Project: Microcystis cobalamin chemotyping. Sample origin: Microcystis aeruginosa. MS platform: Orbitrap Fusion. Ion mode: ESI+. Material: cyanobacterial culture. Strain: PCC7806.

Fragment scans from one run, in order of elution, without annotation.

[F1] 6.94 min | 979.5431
above 30% of base peak | 979.544
5-30% | 701.383	766.444	862.467	961.528
below 5% | 649.363	683.400	719.394	747.384	818.477

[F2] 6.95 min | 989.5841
above 30% of base peak | 241.154	485.296	989.573
5-30% | 84.081	241.131	457.302	471.283	762.448	872.509	971.555

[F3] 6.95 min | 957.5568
above 30% of base peak | 453.271	957.545
5-30% | 84.082	134.096	240.169	297.143	370.212	425.276	679.400	840.479

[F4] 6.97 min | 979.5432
above 30% of base peak | 979.544
5-30% | 701.381	766.444	862.465	961.526
below 5% | 509.271	649.366	683.403	719.392	880.478

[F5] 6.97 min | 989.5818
above 30% of base peak | 241.154	485.297	989.569
5-30% | 84.081	134.096	457.304	598.343	711.419	762.447	971.561

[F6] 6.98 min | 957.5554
above 30% of base peak | 453.271	957.543
5-30% | 84.082	134.096	240.172	370.212	425.275	566.316	679.399	840.478

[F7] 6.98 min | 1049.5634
above 30% of base peak | 1049.564
5-30% | 135.080	228.145	312.166	340.160	357.187	606.335	607.317	624.344	915.490

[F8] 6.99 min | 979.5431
above 30% of base peak | 979.543
5-30% | 701.380	766.443	862.463	961.524
below 5% | 649.366	683.402	719.391	818.474	880.478

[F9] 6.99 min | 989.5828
above 30% of base peak | 241.154	485.297	989.574
5-30% | 84.081	134.096	241.129	457.301	711.427	762.455	872.506

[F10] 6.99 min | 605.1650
above 30% of base peak | 476.123	577.170	605.164
5-30% | 196.053	374.076	414.070	428.120	533.145	559.159	587.154

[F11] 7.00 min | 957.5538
above 30% of base peak | 453.271	957.544
5-30% | 84.082	134.098	240.169	297.144	370.211	425.276	679.399	840.480

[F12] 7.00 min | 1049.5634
above 30% of base peak | 1049.564
5-30% | 135.080	166.097	228.144	340.161	357.186	606.335	607.320	624.346	915.491
